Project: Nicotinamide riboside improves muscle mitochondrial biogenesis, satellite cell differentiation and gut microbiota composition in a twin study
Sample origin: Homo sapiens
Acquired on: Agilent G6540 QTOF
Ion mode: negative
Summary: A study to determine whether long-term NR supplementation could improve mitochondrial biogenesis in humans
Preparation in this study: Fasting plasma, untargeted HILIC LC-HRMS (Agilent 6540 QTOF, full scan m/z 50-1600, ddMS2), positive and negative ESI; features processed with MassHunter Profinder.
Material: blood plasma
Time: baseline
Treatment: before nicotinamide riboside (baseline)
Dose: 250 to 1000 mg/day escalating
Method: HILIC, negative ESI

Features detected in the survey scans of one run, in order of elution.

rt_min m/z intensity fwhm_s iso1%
5.92 452.996 1.2e3 38 -
5.92 823.005 1.0e3 10 -
5.92 528.997 1.0e3 32 -
5.93 448.993 1.4e3 12 -
5.93 637.003 1.2e3 23 -
5.93 505.002 1.2e3 4 -
5.93 634.998 1.2e3 23 -
5.93 394.987 1.1e3 15 -
5.93 386.986 1.1e3 7 -
5.93 312.993 1.1e3 26 -
5.93 827.007 9.8e2 13 -
5.94 440.992 1.3e3 16 -
5.94 378.994 1.1e3 26 -
5.94 719.001 1.0e3 47 -
5.94 747.002 1.0e3 62 -
5.94 567.001 1.0e3 8 -
5.94 520.999 1.0e3 22 -
5.95 300.994 1.3e3 15 -
5.95 470.996 1.3e3 20 -
5.95 675.004 1.2e3 26 -
5.95 202.997 1.2e3 9 -
5.95 406.997 1.2e3 15 -
5.95 262.993 1.2e3 31 -
5.95 338.993 1.1e3 4 -
5.95 579.000 1.1e3 10 -
5.95 388.992 1.1e3 12 -
5.95 254.025 1.0e3 2 -
5.95 537.003 1.0e3 7 -
5.95 280.987 9.7e2 34 -
5.96 769.007 1.1e3 21 -
5.96 426.995 1.0e3 13 -
5.96 697.004 1.0e3 48 -
5.96 724.998 9.7e2 27 -
5.97 598.995 1.2e3 16 -
5.97 242.988 1.2e3 13 -
5.97 430.996 1.1e3 27 -
5.97 583.004 1.1e3 7 -
5.97 629.000 1.1e3 28 -
5.98 350.990 1.4e3 17 -
5.98 422.998 1.3e3 58 -
5.98 655.000 1.1e3 18 -
5.98 546.997 1.1e3 17 -
5.98 468.992 1.1e3 4 -
5.98 761.003 9.8e2 13 -
5.99 284.998 1.0e3 8 -
6.00 572.995 1.2e3 10 -
6.00 180.989 1.1e3 16 -
6.00 508.993 1.1e3 4 -
6.00 638.995 9.7e2 50 -
6.01 368.991 1.2e3 17 -
6.01 302.988 1.1e3 3 -
6.01 486.996 1.0e3 16 -
6.01 739.002 1.0e3 21 -
6.01 887.004 1.0e3 32 -
6.02 678.998 1.2e3 12 -
6.02 336.989 1.2e3 4 -
6.03 663.005 1.1e3 11 -
6.03 569.001 1.0e3 13 -
6.03 751.001 1.0e3 24 -
6.03 460.991 9.8e2 14 -
6.04 420.995 1.4e3 13 -
6.04 370.995 1.1e3 21 -
6.04 384.994 1.1e3 12 -
6.04 338.997 1.1e3 8 -
6.04 631.000 1.1e3 34 -
6.05 318.985 1.4e3 10 -
6.05 390.998 1.4e3 20 -
6.05 574.995 9.7e2 40 -
6.06 490.994 1.3e3 24 -
6.06 518.994 1.2e3 15 -
6.06 504.998 1.2e3 70 -
6.06 484.999 1.1e3 13 -
6.06 466.992 1.1e3 7 -
6.06 594.997 1.1e3 25 -
6.06 679.004 1.0e3 7 -
6.06 530.990 9.8e2 5 -
6.07 226.995 1.4e3 17 -
6.07 406.993 1.2e3 9 -
6.07 450.997 1.2e3 39 -
6.07 464.996 1.1e3 21 -
6.07 454.999 1.1e3 13 -
6.07 596.996 1.1e3 17 -
6.07 508.997 1.1e3 4 -
6.08 380.995 1.2e3 21 -
6.08 372.993 1.2e3 15 -
6.08 502.999 1.2e3 17 -
6.08 282.994 1.1e3 7 -
6.08 348.995 1.0e3 13 -
6.09 400.992 1.2e3 6 -
6.09 396.997 1.2e3 4 -
6.09 660.999 9.7e2 27 -
6.10 536.996 1.1e3 12 -
6.11 389.000 1.3e3 3 -
6.11 646.997 1.1e3 10 -
6.11 717.003 1.0e3 6 -
6.11 394.982 9.8e2 7 -
6.12 566.999 1.4e3 21 -
6.12 356.998 1.4e3 6 -
6.12 294.989 1.2e3 6 -
6.12 643.001 1.0e3 27 -
6.14 376.988 1.2e3 8 -
6.14 354.989 1.1e3 16 -
6.14 406.996 1.1e3 17 -
6.15 256.987 1.2e3 7 -
6.15 446.992 1.1e3 10 -
6.15 540.987 1.1e3 6 -
6.16 299.918 1.0e3 15 -
6.16 248.959 1.0e3 6 -
6.16 454.991 1.0e3 10 -
6.17 426.993 1.1e3 8 -
6.18 580.998 1.1e3 15 -
6.18 779.003 1.0e3 8 -
6.18 719.000 1.0e3 5 -
6.18 428.994 1.0e3 6 -
6.19 296.996 1.3e3 11 -
6.19 597.005 1.2e3 7 -
6.20 586.999 1.3e3 29 -
6.20 472.995 1.2e3 14 -
6.20 681.003 1.1e3 23 -
6.20 410.993 9.9e2 23 -
6.22 366.995 1.2e3 14 -
6.22 368.988 1.1e3 8 -
6.22 615.001 1.1e3 23 -
6.22 550.994 1.0e3 38 -
6.22 591.001 1.0e3 10 -
6.22 274.994 1.0e3 18 -
6.22 677.009 9.8e2 9 -
6.22 342.991 9.7e2 15 -
6.23 733.004 1.0e3 44 -
6.24 440.995 1.5e3 35 -
6.24 468.994 1.4e3 29 -
6.24 676.999 1.2e3 85 -
6.25 444.993 1.2e3 25 -
6.25 474.997 1.2e3 35 -
6.25 623.004 1.1e3 4 -
6.27 1033.995 1.5e3 25 -
6.27 331.995 1.4e3 3 -
6.27 432.997 1.3e3 51 -
6.27 294.987 1.3e3 46 -
6.27 487.000 1.3e3 13 -
6.27 500.996 1.2e3 18 -
6.27 544.996 1.2e3 10 -
6.27 306.997 1.2e3 32 -
6.27 506.996 1.2e3 9 -
6.27 711.000 1.2e3 36 -
6.27 372.998 1.2e3 9 -
6.27 540.993 1.1e3 19 -
6.27 290.999 1.1e3 13 -
6.27 520.996 1.1e3 15 -
6.27 392.990 1.0e3 14 -
6.27 302.991 1.0e3 17 -
6.27 252.995 1.0e3 5 -
6.27 292.988 9.9e2 23 -
6.27 600.994 9.8e2 15 -
6.27 316.997 9.8e2 12 -
6.27 250.994 9.7e2 33 -
6.28 170.990 1.6e3 5 -
6.28 400.993 1.6e3 9 -
6.28 324.992 1.5e3 23 -
6.28 285.991 1.3e3 3 -
6.28 230.987 1.3e3 15 -
6.28 386.994 1.2e3 24 -
6.28 532.996 1.2e3 76 -
6.28 554.997 1.1e3 56 -
6.28 470.993 1.1e3 7 -
6.28 498.993 1.1e3 5 -
6.28 582.996 1.1e3 23 -
6.28 286.992 1.1e3 12 -
6.28 262.993 1.0e3 20 -
6.28 667.000 1.0e3 32 -
6.28 537.003 1.0e3 10 -
6.28 644.999 1.0e3 34 -
6.28 332.998 1.0e3 9 -
6.29 281.036 1.4e3 4 -
6.29 318.987 1.4e3 22 -
6.29 598.998 1.4e3 9 -
6.29 390.994 1.2e3 21 -
6.29 406.990 1.2e3 7 -
6.29 384.994 1.2e3 40 -
6.29 585.001 1.1e3 20 -
6.29 428.999 1.1e3 4 -
6.29 228.992 1.1e3 12 -
6.29 512.994 1.1e3 13 -
6.29 190.993 1.1e3 7 -
6.29 534.995 1.1e3 37 -
6.29 668.998 1.0e3 26 -
6.29 606.993 1.0e3 21 -
6.29 322.995 1.0e3 11 -
6.30 350.993 1.4e3 38 -
6.30 562.998 1.3e3 51 -
6.30 416.997 1.3e3 15 -
6.30 496.995 1.2e3 13 -
6.30 420.999 1.1e3 7 -
6.30 418.989 1.0e3 6 -
6.30 336.987 1.0e3 15 -
6.31 368.988 1.3e3 3 -
6.31 498.998 1.2e3 39 -
6.31 530.997 1.1e3 24 -
6.31 519.002 1.1e3 37 -
6.31 482.996 1.0e3 23 -
6.31 590.994 1.0e3 7 -
6.31 570.995 9.8e2 32 -
6.32 522.997 1.3e3 35 -
6.32 438.996 1.2e3 20 -
6.32 672.999 1.1e3 37 -
6.32 705.001 1.1e3 32 -
6.32 458.998 1.1e3 10 -
6.32 492.994 1.0e3 15 -
6.32 625.004 9.7e2 24 -
6.33 226.994 1.4e3 89 -
6.33 376.990 1.4e3 45 -
6.33 386.989 1.1e3 12 -
6.33 420.996 9.9e2 27 -
6.33 508.989 9.7e2 15 -
6.33 242.990 9.6e2 35 -
6.34 538.995 1.1e3 9 -
6.34 256.988 1.1e3 8 -
6.34 514.996 1.1e3 21 -
6.34 633.003 9.7e2 28 -
6.35 382.996 1.3e3 12 -
6.35 378.993 1.2e3 2 -
6.35 394.988 1.1e3 23 -
6.35 346.991 1.1e3 7 -
6.36 338.995 1.3e3 20 -
6.36 388.997 1.2e3 17 -
6.36 258.999 1.2e3 23 -
6.36 426.990 1.1e3 5 -
6.36 617.002 9.8e2 15 -
6.37 434.995 1.2e3 27 -
6.37 436.996 1.2e3 43 -
6.37 448.994 1.1e3 15 -
6.38 623.003 1.1e3 4 -
6.39 442.998 1.1e3 8 -
6.39 400.999 1.0e3 9 -
6.40 1057.999 1.3e3 10 -
6.40 220.988 1.3e3 12 -
6.40 162.983 1.2e3 14 -
6.40 300.006 1.1e3 12 -
6.40 580.997 1.0e3 13 -
6.41 342.995 1.3e3 19 -
6.41 320.995 1.2e3 6 -
6.41 649.000 1.2e3 43 -
6.41 687.002 1.1e3 26 -
6.41 240.992 1.1e3 12 -
6.41 566.990 1.0e3 4 -
6.41 1060.007 1.0e3 11 -
6.41 663.000 9.9e2 21 -
6.41 1404.009 9.7e2 9 106
6.42 1382.024 1.5e3 6 135
6.42 356.996 1.5e3 16 -
6.42 564.995 1.3e3 14 -
6.42 464.998 1.2e3 42 -
6.42 302.994 1.0e3 7 -
6.42 527.001 9.9e2 13 -
6.44 711.990 1.5e3 15 -
6.44 531.002 1.2e3 23 -
6.44 456.994 1.2e3 89 -
6.44 528.999 9.8e2 43 -
6.45 500.996 1.3e3 21 -
6.45 714.000 1.3e3 10 -
6.45 392.994 1.2e3 16 -
6.45 502.995 1.1e3 8 -
6.45 396.990 1.1e3 6 -
6.46 710.997 1.1e3 25 -
6.46 372.993 1.1e3 21 -
6.46 1057.000 1.1e3 15 -
6.47 693.006 1.3e3 19 -
6.47 524.995 1.0e3 7 -
6.47 514.993 9.8e2 6 -
6.48 1080.992 1.1e3 15 -
6.48 346.994 1.1e3 21 -
6.48 566.998 1.1e3 35 -
6.48 414.995 1.0e3 13 -
6.49 400.992 1.2e3 5 -
6.49 520.995 1.1e3 9 -
6.49 368.987 1.0e3 9 -
6.49 446.996 1.0e3 7 -
6.49 537.002 9.8e2 13 -
6.50 548.999 1.3e3 54 -
6.50 506.996 1.3e3 64 -
6.50 314.992 1.2e3 48 -
6.50 574.995 1.1e3 33 -
6.50 619.006 9.9e2 5 -
6.50 715.002 9.7e2 13 -
6.50 188.983 9.7e2 19 -
6.51 396.995 1.2e3 7 -
6.51 391.001 1.2e3 9 -
6.52 434.993 1.4e3 34 -
6.52 268.988 1.4e3 65 -
6.52 734.992 1.1e3 25 -
6.52 646.996 1.0e3 9 -
6.52 664.999 9.8e2 37 -
6.53 604.997 1.3e3 18 -
6.53 490.995 1.1e3 7 -
6.53 252.991 1.0e3 54 -
6.53 412.991 9.9e2 6 -
6.53 622.997 9.9e2 20 -
6.54 450.993 1.3e3 31 -
6.54 587.004 1.2e3 13 -
6.54 422.997 1.2e3 7 -
6.54 515.001 1.0e3 10 -
6.55 394.993 1.1e3 11 -
6.55 478.993 1.1e3 29 -
6.55 797.001 9.8e2 9 -
6.56 318.985 1.4e3 15 -
6.56 386.994 1.1e3 12 -
6.56 442.993 9.7e2 19 -
6.57 585.000 1.1e3 40 -
6.57 597.000 1.0e3 80 -
6.57 496.991 9.8e2 5 -
6.58 382.992 1.2e3 10 -
6.58 502.991 1.1e3 6 -
6.58 734.981 1.1e3 7 -
6.59 418.993 1.0e3 4 -
6.59 304.991 9.8e2 14 -
6.60 556.998 1.1e3 17 -
6.61 356.994 1.4e3 12 -
6.61 544.997 1.2e3 40 -
6.61 352.991 1.1e3 26 -
6.61 741.007 9.7e2 26 -
6.62 338.991 1.5e3 9 -
6.62 276.994 1.4e3 18 -
6.62 484.994 1.3e3 44 -
6.62 444.989 1.2e3 4 -
6.62 426.980 1.2e3 6 -
6.62 470.995 1.1e3 23 -
6.62 462.995 1.0e3 34 -
6.63 546.993 1.0e3 7 -
6.64 368.992 1.3e3 19 -
6.64 466.993 1.3e3 16 -
6.64 460.995 9.7e2 20 -
6.64 220.986 9.7e2 19 -
6.65 494.992 1.0e3 21 -
6.65 258.998 1.0e3 9 -
6.65 616.999 9.8e2 13 -
6.66 440.995 1.2e3 24 -
6.66 408.992 1.1e3 15 -
6.66 516.996 1.1e3 32 -
6.66 643.001 1.0e3 40 -
6.67 326.992 1.5e3 40 -
6.67 554.995 1.2e3 6 -
6.68 396.989 1.3e3 14 -
6.68 284.999 1.1e3 6 -
6.68 547.001 1.0e3 27 -
6.68 655.005 9.9e2 7 -
6.68 564.992 9.8e2 4 -
6.69 296.998 1.4e3 6 -
6.69 418.989 1.3e3 6 -
6.69 350.996 1.3e3 9 -
6.69 722.977 1.1e3 9 -
6.69 468.990 1.1e3 15 -
6.69 518.995 1.1e3 17 -
6.69 488.989 9.7e2 6 -
6.70 593.022 1.6e3 2 -
6.70 334.991 1.1e3 10 -
6.70 515.001 1.1e3 7 -
6.70 430.996 1.0e3 15 -
6.70 372.997 9.9e2 5 -
6.71 322.994 1.2e3 17 -
6.71 508.991 1.1e3 11 -
6.71 296.993 1.1e3 10 -
6.71 360.994 1.1e3 28 -
6.71 600.996 1.1e3 17 -
6.71 364.994 1.1e3 34 -
6.71 538.995 1.1e3 41 -
6.71 444.995 1.1e3 7 -
6.71 582.998 1.0e3 26 -
6.71 599.000 1.0e3 35 -
6.72 472.993 1.3e3 11 -
6.72 619.000 1.3e3 17 -
6.72 438.995 1.2e3 59 -
6.72 354.989 1.0e3 13 -
6.72 398.992 1.0e3 11 -
6.72 724.993 9.7e2 14 -
6.73 378.993 1.2e3 26 -
6.73 336.989 1.1e3 24 -
6.74 426.975 1.3e3 9 -
6.74 302.990 1.3e3 20 -
6.74 630.999 1.1e3 28 -
6.74 530.992 1.0e3 7 -
6.75 390.996 1.3e3 37 -
6.75 382.995 1.3e3 20 -
6.75 722.986 1.2e3 7 -
6.75 350.994 1.1e3 18 -
6.75 286.992 1.1e3 6 -
6.75 479.000 1.0e3 6 -
6.75 386.990 9.9e2 6 -
6.75 594.995 9.8e2 16 -
6.77 346.990 1.1e3 12 -
6.77 448.995 1.0e3 13 -
6.78 450.998 1.3e3 4 -
6.78 228.995 1.2e3 6 -
6.78 466.987 1.0e3 6 -
6.78 526.993 9.8e2 22 -
6.80 458.992 1.3e3 75 -
6.80 312.992 1.0e3 13 -
6.80 528.993 9.8e2 4 -
6.82 502.996 1.2e3 15 -
6.82 482.995 1.1e3 57 -
6.83 402.994 1.2e3 42 -
